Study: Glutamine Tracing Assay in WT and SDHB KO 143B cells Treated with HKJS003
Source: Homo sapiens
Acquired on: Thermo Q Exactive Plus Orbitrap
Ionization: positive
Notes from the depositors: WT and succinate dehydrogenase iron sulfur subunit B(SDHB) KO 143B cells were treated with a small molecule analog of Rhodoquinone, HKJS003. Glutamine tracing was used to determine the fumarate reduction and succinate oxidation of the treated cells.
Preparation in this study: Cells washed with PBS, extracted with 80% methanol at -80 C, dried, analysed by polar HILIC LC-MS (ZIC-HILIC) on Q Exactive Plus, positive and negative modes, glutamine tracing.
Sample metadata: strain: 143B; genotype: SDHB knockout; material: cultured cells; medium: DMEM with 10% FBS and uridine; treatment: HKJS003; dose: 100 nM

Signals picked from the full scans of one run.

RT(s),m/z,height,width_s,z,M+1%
518,350.327,7.3e4,11,-,-
518,138.103,6.9e4,7,-,-
519,346.047,5.6e5,17,-,-
519,312.098,5.1e5,11,-,-
519,100.022,5.0e5,11,-,-
519,162.022,4.7e5,10,-,-
519,159.149,4.6e5,153,-,-
519,86.061,4.4e5,16,-,-
519,621.190,3.8e5,11,1,46
519,100.076,3.5e5,11,-,-
519,101.060,3.4e5,11,-,-
519,238.076,3.2e5,11,-,-
519,87.045,3.2e5,11,-,-
519,157.074,3.0e5,35,-,-
519,112.112,2.4e5,30,-,-
519,112.087,2.1e5,45,-,-
519,311.093,2.1e5,13,-,-
519,76.021,2.0e5,8,-,-
519,525.194,1.5e5,7,-,-
519,519.179,1.4e5,11,-,-
519,175.071,1.4e5,10,-,-
519,77.022,7.9e4,9,-,-
521,95.061,4.9e5,61,-,-
521,244.166,4.6e5,34,-,-
521,233.059,4.0e5,10,-,-
521,352.061,3.9e5,16,1,25
521,334.087,2.1e5,14,-,-
521,296.081,1.6e5,9,-,-
521,438.379,1.2e5,16,-,-
521,109.076,1.2e5,13,-,-
522,242.077,3.3e5,11,-,-
522,333.177,3.1e5,10,-,-
522,105.059,2.7e5,13,-,-
522,129.085,2.3e5,16,-,-
522,252.108,2.2e5,7,-,-
522,88.022,2.1e5,8,-,-
522,80.050,1.6e5,21,-,-
522,568.185,1.6e5,10,-,-
522,528.164,1.5e5,6,-,-
522,76.020,1.4e5,10,-,-
522,190.108,9.8e4,11,-,-
523,118.061,5.6e5,11,-,-
523,105.065,3.6e5,7,-,-
523,82.052,2.7e5,11,-,-
523,175.090,1.9e5,11,-,-
523,79.022,1.6e5,20,-,-
523,117.103,9.5e4,17,-,-
523,98.061,9.3e4,18,-,-
525,238.045,5.0e5,7,-,-
525,172.074,4.7e5,11,-,-
525,198.053,4.0e5,11,-,-
525,137.071,3.5e5,10,-,-
525,298.097,3.5e5,8,-,-
525,89.108,2.1e5,23,-,-
526,518.157,6.1e5,7,-,-
526,198.085,5.9e5,8,-,-
526,116.071,5.2e5,33,-,-
526,250.093,4.8e5,11,-,-
526,519.154,3.8e5,7,-,-
526,403.133,3.7e5,10,-,-
526,496.174,3.3e5,6,-,-
526,491.157,2.8e5,7,-,-
526,421.111,2.5e5,6,-,-
526,174.087,2.3e5,8,-,-
528,399.130,5.0e5,7,-,-
528,115.087,4.0e5,13,-,-
528,114.055,3.0e5,16,-,-
528,153.102,2.3e5,28,-,-
528,153.063,1.5e5,13,-,-
529,262.129,2.4e5,40,-,-
529,190.126,1.7e5,30,-,-
531,582.211,5.7e5,11,-,-
531,339.108,4.7e5,13,-,-
531,156.042,3.1e5,14,-,-
531,286.591,1.8e5,16,-,-
531,133.099,1.7e5,10,-,-
532,140.011,5.6e5,17,-,-
532,71.073,1.4e5,17,-,-
532,97.108,1.0e5,21,-,-
533,592.162,4.0e5,10,-,-
533,578.227,3.6e5,13,-,-
533,652.728,3.2e5,9,-,-
533,91.784,3.1e5,16,-,-
533,561.195,2.6e5,9,-,-
533,449.089,1.6e5,11,-,-
533,138.053,1.3e5,10,-,-
535,144.066,5.3e5,13,-,-
535,469.657,2.9e5,11,-,-
535,75.058,2.8e5,11,-,-
535,395.598,2.7e5,10,-,-
535,304.187,2.4e5,11,-,-
535,80.973,1.2e5,17,-,-
536,155.129,5.0e5,7,-,-
536,134.045,2.0e5,9,-,-
536,134.118,1.6e5,136,-,-
536,121.088,1.0e5,40,-,-
538,265.080,2.2e5,13,-,-
539,378.124,3.0e5,16,-,-
539,405.096,2.4e5,9,-,-
539,441.176,1.0e5,6,-,-
540,396.165,1.2e5,11,-,-
540,176.094,6.6e4,11,-,-
542,87.094,1.4e5,7,-,-
542,284.033,1.1e5,7,-,-
543,143.154,2.2e5,43,-,-
543,417.092,1.9e5,9,-,-
543,578.175,1.6e5,6,-,-
543,429.035,1.3e5,10,-,-
543,136.067,7.5e4,13,-,-
545,139.052,3.8e5,6,-,-
545,184.054,3.7e5,6,-,-
546,184.057,3.8e5,10,-,-
546,791.156,2.2e5,17,-,-
546,431.028,1.2e5,11,-,-
546,428.179,1.1e5,13,-,-
546,455.076,8.5e4,7,-,-
546,150.059,6.9e4,16,-,-
548,289.977,2.0e5,21,-,-
548,211.200,1.1e5,35,-,-
548,340.028,9.7e4,20,-,-
548,91.030,9.3e4,229,-,-
548,606.145,9.2e4,7,-,-
548,131.086,7.5e4,27,-,-
548,134.064,6.6e4,63,-,-
548,253.025,6.5e4,20,-,-
548,119.086,5.5e4,11,-,-
549,423.079,3.5e5,10,-,-
549,234.025,2.9e5,13,-,-
549,625.116,2.8e5,11,-,-
549,216.014,2.4e5,13,-,-
549,213.040,2.4e5,11,-,-
549,626.113,2.0e5,13,-,-
549,263.050,1.7e5,13,-,-
549,146.027,1.3e5,17,-,-
549,97.042,1.2e5,13,-,-
549,325.043,9.5e4,16,-,-
549,628.120,9.1e4,14,-,-
549,387.153,6.7e4,7,-,-
549,152.071,5.4e4,16,-,-
549,156.102,4.2e4,11,-,-
549,760.585,4.1e4,13,-,-
550,422.036,5.4e5,11,-,-
550,250.130,3.9e5,14,-,-
550,141.059,2.9e5,14,-,-
550,192.033,2.6e5,20,-,-
550,133.099,1.8e5,30,-,-
550,819.124,1.7e5,9,1,82
550,616.046,1.5e5,9,-,-
550,316.056,1.5e5,10,-,-
550,255.147,1.4e5,11,-,-
550,290.020,1.2e5,14,-,-
550,98.061,1.1e5,19,-,-
550,170.058,8.3e4,17,-,-
550,588.076,8.2e4,16,-,-
550,91.054,7.5e4,16,-,-
550,195.016,7.4e4,9,-,-
550,813.137,7.2e4,17,1,81
550,132.056,6.4e4,17,-,-
550,350.327,6.3e4,35,-,-
550,615.155,6.2e4,6,-,-
550,107.061,6.0e4,82,-,-
550,209.033,4.6e4,19,-,-
552,189.080,3.0e5,11,-,-
552,214.091,2.9e5,32,-,-
552,653.147,2.6e5,13,-,-
552,168.066,2.2e5,13,-,-
552,792.154,2.1e5,17,1,33
552,126.055,1.6e5,13,-,-
552,113.048,9.2e4,10,-,-
552,633.074,8.2e4,14,-,-
552,112.051,7.7e4,11,-,-
552,127.039,7.2e4,13,-,-
553,245.113,5.3e5,14,1,14
553,144.066,4.4e5,13,-,-
553,145.063,3.6e5,11,-,-
553,158.097,2.3e5,35,-,-
553,325.056,1.9e5,11,-,-
553,654.145,1.8e5,16,1,44
553,256.144,1.5e5,14,-,-
553,169.063,1.4e5,13,-,-
553,97.029,1.4e5,11,-,-
553,616.152,1.2e5,11,1,49
553,127.052,1.2e5,13,-,-
553,324.059,9.1e4,13,-,-
553,246.110,6.7e4,9,-,-
553,188.083,5.9e4,6,-,-
553,450.067,5.1e4,7,-,-
553,132.099,3.5e4,17,-,-
555,251.127,2.3e5,16,-,-
555,757.089,9.3e4,13,-,-
555,107.079,9.2e4,47,-,-
555,222.116,8.9e4,16,-,-
555,214.099,7.6e4,25,-,-
555,809.011,5.0e4,9,-,-
555,89.057,4.9e4,16,-,-
555,232.170,4.8e4,13,-,-
555,239.032,4.7e4,9,-,-
555,109.029,4.4e4,7,-,-
555,280.163,3.6e4,10,-,-
556,630.072,2.6e5,14,-,-
